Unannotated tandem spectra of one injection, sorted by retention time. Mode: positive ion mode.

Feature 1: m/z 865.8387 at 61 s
{863.6441, 591} {863.5362, 210} {863.4907, 223} {863.2546, 135} {862.6448, 1000} {861.6472, 461} {849.9585, 117} {809.3983, 124} {793.5012, 119} {702.8616, 163} {696.5473, 119} {652.4397, 124} {641.4214, 117} {635.4834, 119} {609.2772, 181} {590.5536, 124} {585.2559, 122} {584.2510, 119} {583.2513, 497} {438.4957, 130} {412.3746, 140} {301.2082, 114} {270.9793, 130} {261.0871, 135} {257.1888, 119} {226.9495, 202} {201.0792, 145} {158.9620, 117}

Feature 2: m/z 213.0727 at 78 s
{211.1894, 44} {189.0469, 57} {177.0039, 113} {176.0064, 446} {153.0916, 40} {151.9170, 49} {147.0054, 113} {146.0055, 927} {137.9998, 150} {137.0005, 1000} {135.0578, 84} {133.9753, 54} {133.0648, 43} {125.9856, 40} {116.0027, 139} {107.9869, 52} {107.0872, 54} {106.9977, 133} {106.9287, 44} {97.9926, 232}

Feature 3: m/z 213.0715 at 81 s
{211.1316, 48} {194.9806, 59} {191.9554, 59} {177.0099, 81} {176.0078, 126} {167.0073, 48} {146.0058, 475} {138.0037, 79} {137.0008, 1000} {135.0485, 78} {125.9868, 66} {116.0023, 178} {106.9980, 242} {97.9932, 361} {92.9504, 45}

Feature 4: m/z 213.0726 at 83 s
{211.0591, 52} {204.1296, 50} {196.1352, 45} {184.0595, 61} {177.0049, 60} {176.0084, 112} {169.1328, 47} {152.9856, 48} {147.0057, 80} {146.0066, 663} {145.0648, 52} {141.0993, 62} {138.1228, 48} {137.9987, 58} {137.1059, 95} {137.0008, 1000} {136.9722, 51} {135.0540, 70} {134.9822, 51} {125.0117, 126} {116.0041, 96} {108.9941, 47} {107.9992, 53} {107.0809, 47} {107.0191, 59} {106.9990, 167} {97.9941, 247} {90.9829, 52}

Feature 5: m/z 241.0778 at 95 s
{204.0024, 96} {196.0300, 79} {190.9454, 76} {186.0715, 76} {182.9953, 79} {180.9810, 209} {179.9768, 79} {165.0897, 94} {164.9681, 74} {163.9793, 128} {163.9513, 64} {162.9721, 1000} {162.9464, 94} {162.9210, 78} {162.7991, 71} {147.9507, 76} {136.9797, 73} {132.0136, 61} {122.9516, 73} {121.9629, 74} {117.9723, 84} {107.0854, 94} {107.0494, 71}

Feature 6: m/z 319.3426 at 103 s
{317.2147, 46} {270.9869, 45} {262.0536, 49} {260.9852, 40} {260.9370, 49} {258.9994, 46} {243.9675, 62} {242.9794, 40} {242.1216, 48} {240.9865, 488} {238.9306, 56} {204.0082, 49} {188.9763, 50} {182.9739, 44} {181.1963, 50} {181.1615, 59} {180.9822, 136} {164.9951, 52} {164.9663, 41} {163.9750, 85} {162.9729, 1000} {151.9494, 46} {118.9773, 85} {97.9683, 48}

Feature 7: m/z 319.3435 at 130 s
{269.9041, 72} {263.1955, 61} {259.9739, 60} {246.7324, 90} {244.9696, 60} {242.9986, 67} {241.9894, 60} {240.9871, 403} {240.8541, 54} {238.9986, 67} {233.0618, 88} {215.1210, 75} {214.2580, 69} {205.9000, 73} {199.9587, 73} {182.9795, 54} {180.9826, 196} {164.9710, 116} {163.9760, 130} {162.9730, 1000} {162.9391, 54} {162.0335, 69} {161.9651, 67} {135.0444, 54} {134.9751, 66} {133.0998, 66} {130.0799, 66} {101.9452, 79}

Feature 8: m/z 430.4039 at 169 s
{407.3980, 147} {382.0867, 172} {367.9335, 169} {337.2016, 150} {332.1960, 159} {305.0822, 169} {300.1391, 153} {295.7701, 196} {255.1586, 255} {255.0759, 144} {242.1327, 181} {224.0079, 144} {218.1150, 175} {217.1223, 147} {216.1234, 1000} {215.1185, 166} {214.9171, 144} {207.1415, 184} {199.1523, 147} {185.0610, 172} {183.0336, 144} {159.0625, 380} {156.0986, 144} {136.0827, 209} {129.0676, 282} {123.1123, 221} {115.0366, 347} {99.0429, 141}

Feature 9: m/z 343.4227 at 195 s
{341.2880, 68} {341.1451, 56} {327.1979, 53} {323.1548, 67} {292.9193, 58} {285.1419, 50} {268.1517, 61} {265.0683, 50} {264.0585, 63} {241.2330, 138} {240.2311, 1000} {233.0651, 54} {225.0454, 60} {206.9810, 49} {205.1158, 51} {195.0622, 53} {184.1147, 53} {183.1665, 51} {180.9852, 49} {163.9926, 73} {163.0663, 61} {142.1280, 56} {139.0349, 50} {131.0851, 56} {121.0639, 58} {119.0869, 51} {112.9545, 68} {95.1062, 56}

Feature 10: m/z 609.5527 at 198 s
{607.3167, 204} {577.2952, 380} {576.3217, 425} {575.3228, 853} {525.2845, 201} {478.2405, 308} {477.2462, 859} {445.2154, 236} {411.2163, 204} {393.2253, 195} {393.1856, 323} {377.1918, 1000} {375.1737, 407} {345.1676, 284} {321.1578, 225} {312.1393, 192} {293.1335, 219} {278.1403, 233} {277.1412, 605} {261.1111, 278} {260.1311, 192} {259.1277, 428} {245.1145, 838} {206.1199, 183} {203.1056, 225} {177.0883, 207} {175.1133, 210} {161.0539, 536}

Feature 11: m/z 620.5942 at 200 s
{618.8480, 247} {591.3143, 1000} {579.8992, 273} {553.3985, 273} {511.3216, 278} {493.3327, 237} {493.2529, 237} {395.2395, 263} {351.2146, 242} {343.1394, 268} {325.1215, 320} {293.1331, 237} {289.1408, 407} {277.1443, 232} {277.1012, 263} {268.0568, 268} {261.1102, 392} {259.0669, 232} {243.1450, 325} {214.1358, 263} {176.1035, 283} {149.0933, 247} {145.0632, 237} {135.0815, 273} {118.0785, 273} {109.0674, 371} {95.0868, 299} {60.8962, 237}

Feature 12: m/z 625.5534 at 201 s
{623.3005, 275} {593.3138, 220} {593.2941, 258} {592.3158, 258} {591.3105, 813} {494.2417, 455} {493.2412, 1000} {460.2282, 204} {459.2310, 190} {421.2202, 228} {409.1923, 194} {394.1955, 232} {393.1909, 360} {361.1591, 557} {331.1484, 211} {321.1653, 213} {301.1381, 263} {293.1356, 372} {289.1405, 507} {262.1110, 273} {261.1098, 751} {259.1343, 216} {243.0971, 197} {235.0935, 275} {193.0833, 216} {189.0866, 296} {177.0503, 254} {161.0565, 315}

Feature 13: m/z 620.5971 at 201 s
{609.8127, 381} {591.3159, 746} {564.4256, 448} {550.2761, 373} {493.1870, 366} {461.2199, 388} {406.7111, 396} {405.3198, 388} {393.1886, 403} {358.1590, 425} {355.1863, 373} {343.1527, 433} {341.1924, 388} {333.1769, 381} {327.1572, 604} {311.1631, 410} {296.0676, 418} {293.1323, 470} {277.0219, 478} {261.1103, 448} {259.1300, 1000} {243.0967, 522} {189.0905, 649} {173.1322, 522} {151.0802, 537} {136.0942, 418} {109.0675, 366} {108.0909, 418}

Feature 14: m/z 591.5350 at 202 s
{589.2958, 545} {557.3422, 420} {556.7316, 366} {541.3314, 352} {491.2222, 359} {475.2245, 372} {463.2475, 345} {459.2376, 1000} {401.2236, 400} {371.1040, 379} {359.1809, 476} {335.1944, 366} {306.1845, 420} {293.1779, 345} {263.0084, 359} {261.1082, 724} {260.1762, 393} {259.1345, 503} {255.0438, 345} {243.0936, 662} {203.1284, 338} {187.0721, 345} {161.0523, 379} {159.0208, 400} {145.0656, 400} {135.0445, 352} {119.0861, 345} {69.0418, 345}

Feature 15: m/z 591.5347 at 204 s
{572.2863, 500} {561.3030, 491} {557.3174, 598} {515.2094, 491} {471.1662, 500} {462.2547, 491} {459.2385, 786} {447.9198, 429} {428.2501, 429} {387.1988, 420} {360.1841, 411} {349.2374, 420} {327.1552, 411} {315.1669, 473} {314.1398, 446} {293.1338, 580} {285.1418, 688} {271.1284, 438} {261.1416, 1000} {246.1205, 455} {221.1252, 607} {209.0473, 429} {208.0703, 402} {205.0829, 446} {188.1188, 438} {161.0600, 402} {137.0523, 438} {121.0770, 402}

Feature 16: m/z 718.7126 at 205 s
{700.4202, 114} {681.9084, 116} {582.9365, 118} {562.0878, 144} {524.1684, 103} {515.3353, 148} {514.3314, 221} {513.3284, 1000} {485.3304, 157} {464.2977, 103} {421.2536, 103} {416.2654, 100} {414.2619, 223} {389.1943, 144} {339.1847, 107} {330.2256, 116} {315.1868, 148} {314.1221, 111} {297.1796, 212} {282.2092, 107} {279.1678, 140} {276.0093, 100} {211.0719, 118} {207.0353, 114} {203.0633, 111} {143.0618, 111} {115.0813, 103} {100.9571, 103}

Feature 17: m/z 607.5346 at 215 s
{575.3382, 671} {571.6260, 795} {556.2590, 630} {545.8146, 836} {475.2332, 849} {456.1707, 603} {443.2415, 726} {420.0098, 644} {405.1965, 767} {372.3174, 603} {371.2162, 1000} {365.1111, 630} {349.1340, 644} {327.2103, 630} {319.1544, 603} {293.1283, 877} {276.1289, 603} {275.1246, 795} {261.0571, 617} {258.1268, 617} {257.1207, 671} {222.9671, 644} {203.0751, 713} {176.0696, 644} {175.0757, 671} {137.0945, 713} {120.0503, 808} {73.9169, 767}

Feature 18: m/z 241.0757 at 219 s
{239.0883, 47} {238.9808, 46} {221.0487, 59} {211.0665, 53} {204.0858, 72} {203.0977, 59} {203.0155, 54} {198.9971, 55} {196.0783, 55} {182.9827, 50} {181.9886, 49} {180.9842, 220} {171.0702, 58} {164.9699, 131} {163.9701, 56} {162.9734, 1000} {157.0176, 56} {152.9869, 48} {151.9819, 43} {151.9573, 45} {148.9964, 50} {136.9477, 41} {134.9755, 153} {134.9523, 54} {119.0994, 56} {116.0035, 55} {108.9929, 41} {57.9316, 41}

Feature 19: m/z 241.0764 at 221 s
{233.1531, 42} {223.9422, 43} {217.0928, 55} {210.0872, 42} {209.1019, 54} {205.0103, 45} {202.0861, 42} {195.1038, 47} {187.1402, 60} {182.9760, 79} {180.9842, 235} {169.1027, 42} {164.9657, 118} {164.8447, 43} {163.9758, 79} {162.9726, 1000} {150.9578, 50} {137.0033, 54} {136.0198, 49} {120.9434, 41} {107.9647, 43}

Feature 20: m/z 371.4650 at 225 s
{369.1981, 60} {361.1549, 56} {334.1313, 70} {303.1938, 53} {293.9449, 58} {292.0374, 64} {291.1098, 57} {286.1538, 56} {273.1700, 70} {269.2649, 152} {268.2627, 1000} {255.1835, 55} {252.1947, 55} {246.1264, 75} {241.1228, 56} {237.9507, 77} {217.0750, 55} {214.9127, 73} {211.2192, 56} {204.0226, 73} {197.1184, 56} {195.1370, 60} {176.0769, 57} {148.9329, 53} {140.9110, 58} {131.0827, 56} {125.0391, 57} {123.1173, 60}

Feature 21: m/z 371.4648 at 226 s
{369.1996, 122} {343.2384, 67} {341.1513, 60} {339.3381, 66} {329.1448, 67} {327.2522, 60} {305.2274, 61} {296.8791, 63} {293.2105, 82} {292.9251, 79} {291.1572, 82} {291.0668, 67} {276.9485, 58} {270.2625, 127} {269.2645, 203} {268.2615, 1000} {253.9610, 66} {251.1276, 61} {250.2706, 63} {244.0857, 63} {214.9148, 80} {195.9216, 67} {185.1282, 66} {170.9343, 61} {159.1135, 63} {158.9253, 79} {120.0869, 62} {109.1026, 70}

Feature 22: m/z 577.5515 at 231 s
{575.3535, 879} {575.3125, 784} {545.3141, 720} {543.3234, 535} {541.3221, 376} {499.1643, 1000} {461.2837, 567} {461.2451, 459} {446.2606, 503} {445.2528, 879} {422.8927, 369} {378.1986, 350} {362.1910, 369} {361.2000, 389} {346.2157, 420} {345.2020, 968} {329.1724, 452} {328.1711, 420} {314.1713, 452} {312.2097, 350} {292.1872, 357} {281.1382, 548} {259.1789, 382} {229.1181, 643} {203.1034, 344} {199.1099, 344} {161.0559, 497} {119.0470, 369}

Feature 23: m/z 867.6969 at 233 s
{865.5227, 50} {821.2260, 60} {773.0941, 51} {747.9561, 41} {583.2385, 46} {582.7389, 40} {564.9923, 44} {455.2134, 61} {455.1672, 207} {454.1694, 283} {453.2710, 52} {453.1678, 1000} {452.4368, 43} {451.3496, 43} {450.1878, 46} {439.2023, 43} {437.1997, 67} {349.2369, 40} {339.1586, 46} {237.0062, 47} {203.0375, 48}

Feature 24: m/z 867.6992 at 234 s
{670.8179, 46} {455.1659, 114} {454.1695, 233} {453.1670, 1000} {437.1885, 63} {363.2797, 43}

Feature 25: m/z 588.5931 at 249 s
{561.3004, 466} {559.3292, 472} {461.2491, 1000} {411.2141, 312} {395.2181, 597} {393.1863, 369} {383.1333, 358} {361.1926, 472} {353.1229, 301} {343.1866, 290} {329.1685, 500} {313.1741, 318} {311.1587, 438} {293.1367, 528} {261.1433, 375} {261.1035, 398} {241.1169, 347} {231.1378, 460} {216.1468, 290} {193.0469, 301} {175.1515, 301} {161.0567, 335} {157.0995, 386} {145.0968, 568} {137.0592, 290} {135.0847, 290} {121.1001, 290} {109.0612, 290}

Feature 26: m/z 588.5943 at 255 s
{559.3212, 1000} {476.8368, 271} {461.2616, 531} {409.2310, 315} {343.1834, 383} {337.0952, 284} {331.1844, 315} {310.0933, 327} {273.1405, 278} {267.1358, 271} {261.1497, 302} {261.1111, 352} {254.9580, 315} {247.1311, 463} {243.1372, 543} {241.0766, 309} {213.0190, 321} {193.0838, 827} {189.0888, 271} {183.0630, 321} {177.0871, 278} {173.0827, 296} {160.0966, 278} {147.1196, 265} {135.1185, 271} {130.0686, 327} {124.0576, 315} {103.9602, 271}

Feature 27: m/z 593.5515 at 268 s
{591.3220, 886} {578.5332, 390} {576.3240, 520} {562.3157, 407} {561.3137, 399} {559.3259, 772} {524.8235, 399} {489.3092, 399} {461.2552, 634} {421.2323, 472} {394.1911, 390} {373.8724, 439} {370.1725, 415} {367.2266, 423} {362.1990, 407} {361.1885, 472} {357.1985, 634} {347.1720, 415} {339.2898, 496} {321.2208, 407} {313.2650, 431} {293.1368, 740} {269.1491, 399} {263.0757, 407} {261.1152, 439} {193.0860, 1000} {177.0842, 390} {161.0552, 984}

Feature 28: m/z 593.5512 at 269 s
{591.3729, 403} {577.5246, 433} {561.3204, 604} {559.3228, 1000} {530.1759, 403} {527.3359, 395} {472.6656, 395} {461.2446, 455} {456.7134, 373} {441.8629, 395} {429.2714, 388} {407.1994, 373} {393.1933, 380} {361.2086, 716} {353.1712, 380} {340.8613, 373} {321.1722, 604} {306.2541, 373} {293.1328, 537} {259.1258, 522} {241.0889, 388} {214.9284, 380} {209.1334, 448} {193.0993, 604} {189.0897, 373} {177.0878, 373} {176.0928, 373} {161.0557, 664}

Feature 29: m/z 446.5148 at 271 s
{431.1867, 176} {430.7529, 176} {430.6579, 184} {429.3523, 180} {428.3340, 523} {398.1762, 184} {371.2113, 176} {369.1974, 202} {367.1814, 193} {355.2273, 240} {344.1906, 189} {328.2468, 215} {285.2542, 219} {274.2037, 197} {271.1642, 172} {256.0712, 176} {237.1521, 262} {236.1492, 1000} {226.0224, 206} {217.1982, 202} {217.0956, 215} {203.0546, 189} {171.0151, 206} {138.0954, 219} {125.0591, 176} {121.1076, 223} {111.1156, 223} {103.0371, 172}

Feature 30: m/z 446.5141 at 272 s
{437.1446, 327} {428.3338, 570} {427.1631, 236} {417.1474, 279} {406.2132, 254} {383.2030, 345} {379.0580, 327} {375.2477, 254} {367.2003, 267} {331.0394, 267} {313.1597, 315} {310.9451, 309} {308.2876, 291} {303.1522, 315} {291.1370, 267} {285.2389, 236} {259.0539, 242} {243.9428, 242} {239.1431, 254} {237.0368, 345} {236.1484, 1000} {231.1548, 303} {219.1380, 230} {194.9341, 309} {178.9960, 236} {167.1056, 279} {157.0894, 279} {143.0902, 242}

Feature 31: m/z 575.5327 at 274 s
{557.7415, 434} {512.1107, 491} {500.6654, 500} {488.2277, 453} {446.2607, 736} {444.2438, 594} {443.2530, 1000} {440.5171, 519} {409.2429, 424} {392.0020, 424} {371.1913, 453} {343.1935, 623} {329.1812, 604} {313.1387, 424} {312.1640, 424} {281.1337, 424} {277.1375, 481} {273.1621, 519} {272.1744, 415} {261.1161, 557} {258.1548, 462} {247.1344, 472} {245.1067, 566} {235.0955, 434} {229.1185, 764} {226.9538, 528} {193.1049, 424} {135.0560, 491}

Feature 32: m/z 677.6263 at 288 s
{675.1176, 88} {674.3653, 80} {601.2636, 121} {599.3074, 89} {589.8893, 84} {556.8111, 101} {556.1164, 88} {555.2626, 84} {531.6705, 114} {516.3251, 249} {515.3173, 1000} {515.2629, 102} {510.2703, 86} {488.0472, 84} {473.8387, 80} {401.2274, 86} {396.2407, 80} {389.0879, 78} {369.2049, 93} {365.0947, 91} {353.2609, 84} {347.0925, 134} {343.1833, 78} {339.1697, 88} {313.2724, 88} {311.0645, 82} {156.0337, 84} {135.1161, 99}

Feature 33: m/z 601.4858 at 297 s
{599.2600, 237} {581.2809, 237} {579.1431, 260} {570.3748, 237} {569.3644, 260} {528.1492, 249} {487.0202, 226} {480.8349, 237} {471.8710, 254} {470.0788, 232} {460.1399, 288} {447.2004, 277} {444.1674, 299} {437.2122, 232} {430.2129, 232} {416.2537, 277} {373.1545, 237} {345.0186, 266} {341.2736, 271} {270.9867, 1000} {260.0996, 271} {242.1627, 243} {235.1448, 254} {227.1251, 282} {226.9422, 237} {225.1471, 260} {187.1105, 266} {185.9935, 232}

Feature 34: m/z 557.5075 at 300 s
{555.2611, 59} {539.2814, 68} {465.2598, 56} {464.7874, 68} {440.1216, 59} {387.2230, 56} {383.1535, 60} {377.2133, 57} {357.2037, 57} {348.8810, 56} {335.2462, 56} {332.2918, 254} {331.2840, 557} {315.2452, 88} {314.3131, 59} {314.2751, 232} {313.2736, 1000} {271.0535, 64} {257.2493, 104} {253.1475, 61} {240.2387, 144} {239.2361, 614} {231.1343, 65} {221.2321, 52} {221.1818, 79} {207.0987, 57} {191.0063, 61} {96.0891, 68}

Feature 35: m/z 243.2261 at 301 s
{232.1185, 202} {209.0303, 281} {206.1290, 219} {206.0519, 298} {203.0353, 213} {198.9980, 213} {198.1427, 292} {197.0295, 270} {190.1304, 292} {185.0449, 202} {180.9867, 236} {168.9219, 202} {164.9753, 281} {162.9713, 1000} {162.9420, 258} {162.1150, 253} {160.0466, 253} {157.8689, 382} {153.0508, 258} {149.1300, 225} {149.0935, 208} {145.0611, 213} {134.9823, 242} {131.9661, 213} {125.9824, 219} {115.0623, 230} {97.9903, 219} {86.9929, 258}

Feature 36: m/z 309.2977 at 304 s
{307.2581, 545} {307.1674, 480} {293.2155, 584} {283.0824, 611} {279.0458, 480} {275.1570, 468} {267.8487, 571} {266.2910, 571} {265.9177, 636} {243.1047, 532} {241.0119, 545} {233.0741, 494} {232.9223, 468} {230.9547, 429} {208.1018, 558} {207.0955, 1000} {201.1566, 611} {189.1217, 532} {179.0815, 584} {178.0789, 805} {176.8939, 454} {173.1295, 454} {158.1013, 506} {152.9817, 520} {142.0757, 675} {138.0558, 688} {136.9731, 571} {60.8884, 520}

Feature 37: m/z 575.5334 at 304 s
{498.9575, 208} {495.8598, 169} {418.2164, 208} {407.2812, 260} {393.2128, 177} {356.9098, 160} {355.1901, 160} {353.2665, 1000} {343.0179, 199} {331.2873, 364} {323.1690, 190} {313.2762, 251} {295.1917, 173} {295.1541, 156} {279.1057, 225} {265.0326, 169} {261.1048, 186} {249.0071, 160} {247.2862, 169} {236.1525, 165} {226.9509, 195} {213.1179, 173} {201.0945, 169} {193.0857, 255} {189.0862, 229} {179.9506, 169} {159.0786, 199} {124.9324, 173}

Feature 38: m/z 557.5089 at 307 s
{539.2881, 114} {495.2345, 78} {438.1971, 78} {427.1835, 70} {357.1386, 72} {332.2840, 261} {331.2830, 664} {326.9716, 72} {315.2779, 106} {314.2770, 385} {313.3222, 88} {313.2724, 1000} {312.9765, 70} {282.1687, 91} {264.9674, 85} {257.2445, 72} {240.2419, 133} {239.2365, 461} {231.1336, 67} {191.0038, 78} {175.0406, 67} {172.9827, 70} {169.0508, 82} {137.1289, 72} {125.1310, 86} {123.1139, 74} {97.0997, 82} {96.0888, 70}

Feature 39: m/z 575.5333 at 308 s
{559.5004, 113} {545.9756, 125} {542.0121, 120} {515.1864, 128} {497.1941, 120} {469.2586, 125} {440.1580, 113} {439.0899, 120} {374.2386, 116} {354.2696, 111} {353.2661, 1000} {353.2227, 108} {332.2934, 118} {331.2831, 120} {319.1783, 108} {313.2752, 294} {287.0736, 116} {248.9999, 108} {240.2493, 111} {239.2356, 212} {223.0526, 128} {206.0914, 120} {203.1028, 118} {177.0871, 120} {173.0928, 111} {152.0723, 120} {149.0130, 108} {146.9699, 111}

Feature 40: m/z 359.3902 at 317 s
{357.2405, 878} {357.2086, 277} {357.1466, 1000} {335.1606, 252} {321.1535, 316} {319.0103, 342} {314.8938, 245} {306.9222, 310} {305.0426, 277} {301.2489, 555} {299.9482, 310} {293.2076, 245} {290.2575, 303} {288.2439, 271} {284.1940, 265} {284.1122, 310} {281.9876, 245} {281.1929, 290} {279.1926, 232} {272.0686, 226} {259.0564, 303} {257.9175, 329} {245.1932, 277} {232.1022, 258} {217.1272, 252} {215.1379, 484} {165.1176, 239} {162.9742, 290}

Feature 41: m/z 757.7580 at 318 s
{637.2067, 1000} {623.2645, 696} {599.5399, 857} {509.7883, 696} {507.2575, 821} {502.1211, 768} {487.8791, 714} {482.8726, 643} {461.2824, 661} {424.2348, 714} {418.8745, 750} {414.0705, 678} {384.9414, 804} {380.8413, 643} {365.1395, 678} {357.1304, 661} {350.8930, 696} {334.9967, 821} {327.1940, 696} {313.2733, 786} {307.1594, 643} {278.2144, 804} {207.0604, 678} {125.0610, 732}

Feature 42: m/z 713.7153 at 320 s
{711.4536, 709} {680.3740, 655} {669.8216, 891} {637.6538, 655} {613.9944, 709} {601.2586, 491} {563.8044, 855} {555.1301, 709} {553.1486, 655} {546.7928, 818} {537.0096, 691} {533.3177, 782} {520.7553, 1000} {499.1646, 691} {498.3647, 655} {482.2474, 636} {377.2268, 836} {371.1566, 745} {359.2506, 655} {322.1563, 873} {311.9593, 927} {297.1975, 945} {221.0504, 927} {179.0702, 673} {173.0792, 800} {107.0853, 945}

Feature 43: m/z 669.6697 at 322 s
{667.4539, 400} {667.2422, 1000} {652.1932, 517} {590.7010, 408} {589.7873, 358} {582.2630, 442} {555.1121, 350} {537.2068, 350} {535.2274, 367} {533.2220, 367} {512.4973, 358} {512.2451, 475} {454.1353, 350} {416.4026, 350} {415.8059, 375} {410.0882, 408} {402.1124, 367} {392.2695, 408} {341.2137, 358} {319.1495, 425} {319.1246, 392} {304.0950, 367} {286.9451, 408} {232.0995, 350} {215.0916, 500} {199.0928, 358} {109.0298, 508} {107.9665, 350}

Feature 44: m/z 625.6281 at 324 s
{623.2256, 825} {595.3530, 649} {575.2594, 754} {567.1555, 737} {551.3024, 1000} {547.1706, 737} {533.1302, 684} {532.5836, 754} {500.8251, 947} {467.1611, 772} {451.3113, 772} {417.0526, 649} {411.1769, 912} {364.2432, 772} {342.1774, 842} {315.1168, 666} {307.1006, 666} {302.9579, 684} {287.1440, 965} {276.1707, 649} {275.1301, 719} {270.1032, 772} {259.1337, 947} {245.0784, 772} {216.9194, 649} {167.1106, 859} {149.0955, 825} {139.0721, 912}

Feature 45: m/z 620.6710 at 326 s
{604.1819, 310} {603.3702, 240} {582.2761, 304} {564.2483, 297} {553.2465, 228} {527.3053, 247} {521.8408, 253} {443.2470, 228} {357.3257, 310} {338.2055, 234} {326.1795, 260} {325.1489, 291} {288.9198, 304} {283.2319, 253} {282.9735, 279} {277.2162, 240} {274.1566, 228} {264.9700, 1000} {222.1404, 234} {215.9529, 386} {184.0679, 228} {182.9950, 247} {177.1103, 234} {171.0614, 279} {164.9309, 253} {133.0971, 260} {122.0682, 316} {45.0295, 234}

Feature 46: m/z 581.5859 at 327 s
{579.2688, 395} {540.7822, 251} {507.1889, 224} {498.8344, 224} {455.1857, 202} {366.9735, 193} {362.6711, 224} {358.2938, 251} {357.2992, 1000} {353.2143, 197} {347.9608, 220} {340.2938, 206} {323.1814, 179} {320.8817, 188} {319.0628, 220} {302.8424, 184} {284.2655, 179} {283.2719, 184} {265.2510, 529} {265.1282, 188} {264.1215, 179} {248.2432, 188} {247.2346, 179} {186.0844, 229} {177.1629, 211} {173.0840, 197} {165.1709, 175} {63.0750, 251}

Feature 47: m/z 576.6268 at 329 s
{574.2894, 714} {559.3777, 968} {547.2576, 714} {543.2986, 651} {525.3101, 682} {519.9739, 730} {478.1872, 809} {456.2526, 841} {456.0953, 730} {407.4881, 699} {401.7164, 778} {396.9209, 667} {393.2583, 762} {371.2444, 762} {365.2721, 651} {355.2447, 921} {347.1799, 889} {337.8212, 762} {303.1546, 699} {245.0590, 667} {235.1098, 1000} {234.1895, 699} {233.1824, 778} {191.0633, 746} {165.0944, 809} {161.0895, 651} {149.0902, 682} {142.0609, 826}

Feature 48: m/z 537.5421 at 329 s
{535.2665, 617} {534.3281, 518} {521.1826, 506} {497.0821, 506} {492.2889, 630} {485.3203, 802} {479.2939, 556} {477.9357, 506} {443.0173, 543} {436.0213, 506} {425.2127, 568} {421.0034, 692} {357.9584, 556} {350.8894, 531} {346.6640, 518} {339.1508, 568} {331.1656, 827} {324.2207, 778} {301.1731, 938} {301.1041, 654} {273.1070, 592} {271.1514, 494} {262.9271, 506} {221.1127, 1000} {178.9718, 494} {170.0913, 518} {158.0383, 642} {115.0575, 543}

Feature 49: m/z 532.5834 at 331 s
{529.3625, 649} {516.3654, 1000} {515.3575, 740} {465.2495, 610} {458.1859, 558} {408.9248, 675} {403.2369, 948} {379.2594, 597} {322.2428, 545} {315.1064, 558} {288.2243, 532} {281.0401, 571} {278.2184, 519} {277.3031, 714} {277.2103, 649} {274.0026, 688} {271.1444, 558} {259.1948, 610} {233.1164, 519} {231.1336, 636} {211.1118, 519} {197.0904, 649} {194.9436, 766} {191.1190, 662} {185.0742, 662} {135.0005, 649} {133.0997, 519} {119.0860, 883}

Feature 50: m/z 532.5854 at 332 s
{530.3513, 643} {529.3519, 650} {517.3705, 333} {515.3591, 1000} {511.3367, 341} {510.8643, 397} {453.2842, 349} {428.8720, 325} {425.2149, 373} {425.1589, 397} {421.2944, 341} {403.2281, 357} {395.9361, 357} {355.6515, 349} {319.1216, 349} {218.0732, 349} {195.0760, 397} {193.1243, 333} {177.1171, 397} {163.1044, 389} {157.0671, 460} {148.0842, 413} {133.0861, 722} {125.0169, 325} {121.0660, 452} {116.0675, 357} {107.0486, 341} {71.9607, 357}

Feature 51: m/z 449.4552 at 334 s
{446.2740, 591} {426.1518, 718} {421.2081, 606} {408.2087, 620} {389.2331, 732} {385.9892, 662} {379.0269, 620} {375.2090, 774} {367.2192, 591} {366.1637, 620} {365.1507, 606} {351.0352, 789} {347.2205, 634} {343.1928, 648} {341.2438, 591} {329.7155, 887} {321.1931, 732} {320.1458, 577} {269.1787, 620} {255.1135, 774} {229.1623, 577} {215.0917, 1000} {200.1021, 859} {199.0963, 746} {197.0233, 606} {186.0825, 606} {121.0243, 746} {112.0067, 746}

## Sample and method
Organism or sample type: Cyanobacteria
Mass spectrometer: maXis
Preparation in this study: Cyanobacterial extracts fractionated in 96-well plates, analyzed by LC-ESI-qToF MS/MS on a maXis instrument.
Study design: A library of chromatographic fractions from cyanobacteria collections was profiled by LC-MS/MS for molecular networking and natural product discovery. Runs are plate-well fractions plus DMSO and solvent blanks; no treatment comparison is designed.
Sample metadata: method: LC-ESI-qToF MS/MS, maXis
Title: Cyanobacteria
MassIVE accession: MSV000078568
